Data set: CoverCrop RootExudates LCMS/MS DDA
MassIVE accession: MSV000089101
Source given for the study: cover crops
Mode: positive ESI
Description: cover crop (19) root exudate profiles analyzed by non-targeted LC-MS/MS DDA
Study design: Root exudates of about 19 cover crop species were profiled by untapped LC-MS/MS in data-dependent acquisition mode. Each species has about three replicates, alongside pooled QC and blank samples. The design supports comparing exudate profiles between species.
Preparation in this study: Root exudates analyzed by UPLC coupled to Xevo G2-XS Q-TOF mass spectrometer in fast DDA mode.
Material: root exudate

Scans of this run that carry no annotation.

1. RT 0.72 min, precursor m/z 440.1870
strong (>30%): 260.1513 422.2077
medium (5-30%): 58.0618 107.0465 128.0997 156.1060 163.0391 194.1162 210.9994 217.0064 242.1343 242.1515 244.1135 247.0169 261.1294 265.1543 278.1688 279.0588 351.1954 359.1661 369.1418 376.9705
weak (<5%): 84.0489 211.0419 224.1325 255.0608 261.1528 278.1196 287.0265 294.1469 356.1152 420.9979 422.1841 423.1936

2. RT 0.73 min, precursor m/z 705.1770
strong (>30%): 145.0471 201.1227 232.1510 236.0929 244.1509 262.1626 284.1459 315.1111 321.0838 330.1703 358.0251 382.0216 456.1426 505.0344 508.1105 511.0464 543.0397 573.0508 591.1929 691.9321

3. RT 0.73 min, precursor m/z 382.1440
strong (>30%): 152.0451 232.1166
medium (5-30%): 124.0966 136.0784 153.0293 161.0019 172.0015 172.9500 178.0952 193.9781 196.1066 197.1016 198.0830 202.9940 204.1319 205.0835 206.9648 214.1332 214.1404 214.1593 220.9187 232.1297 232.1596 234.9831 239.1061 250.1247 250.1356 253.0015 282.1380 286.1156 301.1690 301.9120 304.9570 328.1052 364.1577 364.1773

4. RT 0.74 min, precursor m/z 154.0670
strong (>30%): 70.0667 94.0663 112.0793
medium (5-30%): 53.0388 67.0552 67.0589 70.0766 71.9447 72.9355 72.9413 77.0387 78.0326 79.0571 80.0473 82.0501 83.0600 95.0485 95.0558 95.0610 95.0684 108.0432 108.0844 109.0515 109.0597 110.0150 110.0573 110.0621 111.0632 112.0722 112.0901 136.0349 137.0193 137.0264 137.0698 154.0651

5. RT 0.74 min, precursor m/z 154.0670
strong (>30%): 70.0663
medium (5-30%): 53.0385 65.0414 67.0551 68.0522 71.0689 72.9387 77.0398 78.0358 84.0774 92.0418 93.0517 94.0653 95.0494 95.0585 95.0622 95.0717 95.0831 96.0801 108.0484 108.0683 108.0778 108.0836 109.0397 110.0676 110.1013 112.0780 112.0935 119.0583 125.0760 126.0455 136.1150 137.0200 137.0690

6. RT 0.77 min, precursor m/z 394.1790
strong (>30%): 244.1550
medium (5-30%): 124.0854 143.0599 160.9851 200.0743 214.1384 214.1485 226.1470 227.1490 245.1626 285.1299 358.1854 376.1937 376.2064
weak (<5%): 73.0343 130.9856 134.0563 144.9916 154.9665 156.0586 163.9414 164.0799 180.1941 183.0526 190.0529 193.0886 196.1355 198.0389 203.0027 214.0384 215.9376 227.1361 359.1833 366.0725 376.0369

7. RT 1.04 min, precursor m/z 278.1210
strong (>30%): 201.0465
medium (5-30%): 242.1388 242.1503 260.1508
weak (<5%): 98.0974 140.1057

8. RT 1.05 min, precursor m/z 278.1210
strong (>30%): 201.0468
medium (5-30%): 98.0976 140.1062 242.1380 260.1440 260.1573
weak (<5%): 224.1254 243.1442

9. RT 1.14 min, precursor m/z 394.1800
strong (>30%): 244.1567
medium (5-30%): 69.0350 85.0300 98.0629 108.0469 112.1162 130.0998 146.0849 164.0565 168.0779 174.9885 175.0617 178.1204 214.1536 215.0843 215.1494 219.0537 226.1343 226.1456 227.1453 232.1546 233.0527 239.9547 245.1682 263.0644 278.0661 291.8599 292.1279 334.0379 345.0826 353.0103 358.1880 376.1838 376.2076 377.2215 394.1749

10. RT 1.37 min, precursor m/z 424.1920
strong (>30%): 244.1563 406.2064
medium (5-30%): 100.1137 144.0703 178.1286 219.0476 226.1590 233.0300 245.1516 388.1916 407.2025
weak (<5%): 114.0506 179.0772 213.0908 216.0547 226.1414 232.0301 262.1635 322.0647 407.0637 407.1636 407.2230

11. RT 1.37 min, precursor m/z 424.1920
strong (>30%): 244.1564
medium (5-30%): 100.1176 138.0676 226.1442 231.0236 232.0224 232.0339 245.1648 388.1848 406.1939 406.2127 407.2137
weak (<5%): 99.0457 178.1209 186.0716 190.0572 209.1446 259.0162 262.1588 271.9732 288.9615 290.0762 325.1462 341.1871 366.0339 370.1859 388.2227 406.2362

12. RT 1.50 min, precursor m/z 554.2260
strong (>30%): 214.1438 232.1568 233.1591
medium (5-30%): 100.1159 180.1404 214.1578 233.1512 259.0166 294.9858 311.0753 324.8945 343.0331 346.1881 390.9586 413.1345 433.9605 509.0426 536.2417 537.2249
weak (<5%): 73.0302 237.0283 258.1472 262.1495 364.9805 375.1764 408.0559 456.1095 468.9630 536.2206 554.2277

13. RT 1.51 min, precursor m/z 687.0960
strong (>30%): 495.0318 495.0487
medium (5-30%): 233.1576 456.0255 479.9341 494.9911 495.0775 496.0513 558.1530 575.3646 643.9092
weak (<5%): 100.1151 232.1374 232.1528 408.1749 425.1559 455.0944 489.0233 497.0218 526.6155 532.0314 543.0217 586.8502 594.9601 642.0201 687.1028

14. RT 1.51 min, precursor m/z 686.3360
strong (>30%): 232.1528 232.1628 495.0486
medium (5-30%): 214.1410 233.1654 438.0572 488.1321 495.0757 626.9890
weak (<5%): 215.1447 427.0537 427.9703 470.0911 475.0487 494.9872 573.0038 578.0815 684.1436

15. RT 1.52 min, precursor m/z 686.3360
strong (>30%): 232.1576 495.0485
medium (5-30%): 214.1452 351.0261 425.0873 437.2123 495.0244
weak (<5%): 215.1513 233.1646 237.0508 422.0417 494.9975

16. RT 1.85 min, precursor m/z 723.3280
strong (>30%): 262.1643
medium (5-30%): 244.1456 244.1581 244.1673 245.1581 262.1410 263.1775 395.2043 424.2013 455.0349 493.0209 505.1224
weak (<5%): 140.0978 232.1526 486.0791 562.0852

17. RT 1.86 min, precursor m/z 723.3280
strong (>30%): 244.1574 262.1673
medium (5-30%): 232.1607 363.0167 447.0123 460.9916 461.1555 596.1956 599.1821 652.1196 683.0784
weak (<5%): 245.1471 263.1611 406.9454 455.1338 542.9882 591.1864 675.0404

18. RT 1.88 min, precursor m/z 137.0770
strong (>30%): 95.0612 96.0686
medium (5-30%): 78.0323 81.0428 81.0482 92.0498 92.0554 109.0753 121.0723 121.0770 121.0839 122.0874
weak (<5%): 55.9330 77.0374 94.0628 97.0718 108.0881

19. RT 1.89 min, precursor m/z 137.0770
strong (>30%): 95.0607 96.0681
medium (5-30%): 92.0521 96.0759 96.9662 121.0771
weak (<5%): 77.0439 81.0473 82.0540 83.0631 94.0663

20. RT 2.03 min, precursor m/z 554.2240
strong (>30%): 214.1473
medium (5-30%): 115.0353 140.0659 172.1324 178.1295 191.0703 255.0547 280.0942 362.1584 369.1171 376.1734 376.2050 376.9563 394.0035 400.0895 447.1733 490.0408 511.2011 536.2308 537.2314 537.2565 538.2499
weak (<5%): 127.0438 222.0690 232.1519 240.0520 292.0621 324.0890 329.0458 332.1235 346.1770 363.0928 376.0722 381.0244 449.9755 466.0180

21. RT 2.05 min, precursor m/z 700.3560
strong (>30%): 232.1608
medium (5-30%): 172.1384 214.1422 215.1501 232.1501 232.1740 311.0631 559.0599 641.0733 683.1914
weak (<5%): 97.0302 195.1094 276.0690 288.1527 320.1123 336.1352 346.0197 371.1357 398.0670 441.1653 470.0585 527.1867 550.2636 586.1158 604.1870 612.1659 657.2618

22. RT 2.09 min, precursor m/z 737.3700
strong (>30%): 232.1574
medium (5-30%): 214.1431 230.9315 233.1611 236.9948 262.1602 415.2406 416.1223 477.0144 485.1154 489.2109 533.0705 614.9446 689.2303
weak (<5%): 336.0896 364.1969 375.1047 428.0639 447.1922 474.9664 506.2205 507.0387 507.0833 512.2133 543.0438 549.1494 661.1118 692.1966

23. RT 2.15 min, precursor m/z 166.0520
strong (>30%): 84.9607
medium (5-30%): 56.0507 84.9669 107.0501 110.0617 120.0550 120.0712 123.9142 124.0433 134.0983 148.0655
weak (<5%): 77.0352 84.9316 120.0836 121.0886 122.0903 124.0711 150.0838 159.0997

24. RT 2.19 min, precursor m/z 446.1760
strong (>30%): 305.0853
medium (5-30%): 177.0912 186.0826 226.1106 245.0618 306.0939 367.1760
weak (<5%): 142.1279 152.0533 153.1033 170.0858 204.1403 259.0252 267.1110 276.0766 285.1220 300.0147 348.1175 360.0484 368.1646 385.7501 386.2415 429.1936

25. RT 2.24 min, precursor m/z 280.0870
strong (>30%): 87.0312 91.0564 120.0814 130.0637 130.0709 131.0540 132.0787 144.0825 156.0811 202.0499 234.1149
medium (5-30%): 87.0264 103.0564 105.0682 112.0359 115.0370 117.0699 118.0658 120.0766 127.0597 132.0897 133.0870 134.0563 134.1006 149.0237 162.0896 167.1178 170.0950 174.0914 184.0679 198.0901 201.0442 202.0597 208.0462 216.1020 235.1166

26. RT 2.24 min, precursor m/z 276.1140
strong (>30%): 97.0284 158.0457 240.1237 258.1322
medium (5-30%): 96.0501 114.0561 147.0317 159.0500 176.0519 240.1323 241.1230 241.1359 258.1700 259.1312
weak (<5%): 60.0437 83.0907 84.0424 94.0305 96.0445 98.0221 98.0306 112.0446 113.0247 141.0242 155.9997 176.0628 176.0925 230.1487

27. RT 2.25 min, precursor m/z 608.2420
strong (>30%): 467.1365
medium (5-30%): 129.1076 145.0567 186.1457 237.1776 246.1143 261.1260 263.1323 266.1165 285.0647 305.0985 343.9920 346.1962 348.1472 351.1222 364.2064 386.1278 399.2815 417.2408 445.1354 467.1094 468.1427 470.0028 472.9793 490.7083 549.2413 554.0747 565.1826 571.0563 573.2192 590.1794 590.2267
weak (<5%): 206.0587 268.1190 396.1234 431.1665

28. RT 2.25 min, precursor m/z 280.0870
strong (>30%): 87.0316 91.0552 103.0521 120.0805 130.0649 131.0567 131.0648 132.0832 144.0845 156.0811 202.0461 202.0552 216.1062 234.1076 234.1185
medium (5-30%): 87.0409 97.0339 105.0701 105.0749 107.0541 117.0675 119.0697 121.0491 129.0659 132.0562 132.0776 136.0748 148.0728 156.0956 170.0958 174.0945 193.9924 201.0466 201.0624 235.1131 262.1184

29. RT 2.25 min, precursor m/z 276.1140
strong (>30%): 97.0301 158.0447 240.1263 258.1335
medium (5-30%): 96.0465 114.0547 176.0520 176.0636 176.0916 241.1292 259.1385
weak (<5%): 83.0890 83.0940 93.0031 134.1054 147.0354 176.0448 215.0767 259.1588

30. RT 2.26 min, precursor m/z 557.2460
strong (>30%): 539.2525 557.2520
medium (5-30%): 121.0458 125.0728 179.1281 182.0608 194.1129 213.1637 215.1308 216.0324 226.1456 227.1510 233.0693 233.1728 244.1513 244.1599 258.1113 262.1728 263.1671 278.0827 316.0768 341.0145 346.1853 358.1870 359.1900 385.2057 401.1763 407.2035 408.2242 418.1342 419.1600 425.2253 457.0513 478.9724 521.2498 540.2808

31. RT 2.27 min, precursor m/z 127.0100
strong (>30%): 55.0561 109.0268
medium (5-30%): 53.0381 71.0115 81.0304 81.0535 81.0635 83.0876 97.0296 101.0343 109.0360 113.0597 125.0194

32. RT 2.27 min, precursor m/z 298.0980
strong (>30%): 120.0800 120.0863 131.0573 132.0801 234.1115 234.1219 280.1155
medium (5-30%): 87.0350 91.0527 97.0284 103.0532 103.0611 105.0687 107.0488 130.0636 130.0720 131.0480 134.1052 135.0516 141.0723 144.0755 144.0846 148.0681 148.0754 156.0786 156.0875 162.0901 168.0813 169.0718 172.0835 174.0923 198.0854 216.1024 216.1214 235.1199 262.1075

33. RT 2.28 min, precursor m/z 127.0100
strong (>30%): 55.0550 109.0279 109.0359
medium (5-30%): 53.0351 55.0181 67.0417 68.9973 77.0382 83.0811 83.0870 97.0316 110.1103

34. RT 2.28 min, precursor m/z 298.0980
strong (>30%): 87.0336 120.0798 120.0891 130.0678 131.0633 132.0820 132.0887 144.0803 144.0884 148.0725 198.0952 234.1098 234.1210 280.1122
medium (5-30%): 79.0571 87.0481 103.0564 105.0783 129.0818 131.0553 132.0645 132.0751 134.1012 144.0959 156.0806 162.0889 168.0847 169.0664 170.0946 199.0952 214.0796 216.1036 235.1157 262.1027 262.1192 281.1231

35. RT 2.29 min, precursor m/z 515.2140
strong (>30%): 152.0467 214.1458 346.1850 364.2028
medium (5-30%): 108.0655 111.8537 123.0527 215.1461 232.1501 244.1619 255.0831 364.1841 365.2153 366.1447 395.2187 402.0514 404.1362 499.1323
weak (<5%): 127.0883 178.1249 195.1184 234.1471 267.9682 275.0951 278.1107 294.7078 317.1195 319.0612 343.1251 347.1745 366.7603 376.9164 380.1815 495.1310 498.1643 515.2100

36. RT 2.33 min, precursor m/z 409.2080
strong (>30%): 86.0620 87.0709 114.0618 120.0398 122.0614 146.0582 149.0740 163.0827 168.1366 199.0183 202.0165 215.0631 215.1562 216.1067 218.0926 226.1391 228.1254 228.1494 230.0187 233.0400 235.1459 239.0786 242.1441 260.0948 260.1209 260.1541 278.1205 309.0935 326.0457 350.2217 362.1456 374.2184 391.1685 391.2215 392.1944 392.2284

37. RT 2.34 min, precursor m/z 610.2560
strong (>30%): 115.0454 214.1482
medium (5-30%): 133.0465 133.0590 136.0758 196.1271 197.1434 229.0697 255.1286 274.0053 275.1180 277.0761 277.0853 289.1926 295.0841 329.1229 346.1873 376.2567 412.1723 435.1856 448.1835 479.0905 486.7516 494.1961 520.2010 521.2093 529.0012 543.0194 550.2165 560.1450 567.2078 569.2198 574.2717 592.2636 592.3311 593.2839

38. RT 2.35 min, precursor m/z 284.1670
strong (>30%): 212.1242 212.1333
medium (5-30%): 95.0600 111.0587 123.0459 125.0713 125.1118 126.0577 150.1028 156.0807 157.9976 165.0750 167.1190 176.0802 196.1104 202.1001 213.1293
weak (<5%): 96.0802 97.0382 108.0914 112.1088 112.9980 122.0933 123.0823 129.0898 137.0705 155.0620 174.0768 193.1268 194.1183 196.0020 197.0910 229.0846 244.1509 248.1100 255.1371

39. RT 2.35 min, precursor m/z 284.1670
strong (>30%): 212.1274
medium (5-30%): 67.0565 80.0500 112.1169 123.0599 135.0542 148.0379 150.1245 157.0296 158.0815 174.0759 193.1320 202.1133 225.1192 266.0575
weak (<5%): 55.0189 70.0643 82.0799 84.0856 99.1021 105.0324 110.1044 122.1003 136.0620 141.9558 162.0881 167.0118 168.0682 170.0591 189.1401 193.0954 207.1113 210.0647 213.1384 249.1617 251.1014

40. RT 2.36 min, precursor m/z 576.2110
strong (>30%): 435.1169
medium (5-30%): 345.0778 363.0887 391.1314 436.1161 510.2336 530.9923 532.2258
weak (<5%): 125.0610 171.1138 178.0867 256.0605 279.1165 317.0402 369.1592 405.0968 408.1138 426.2809 437.1249 465.2715 469.0240 488.1426 491.7242 559.2425
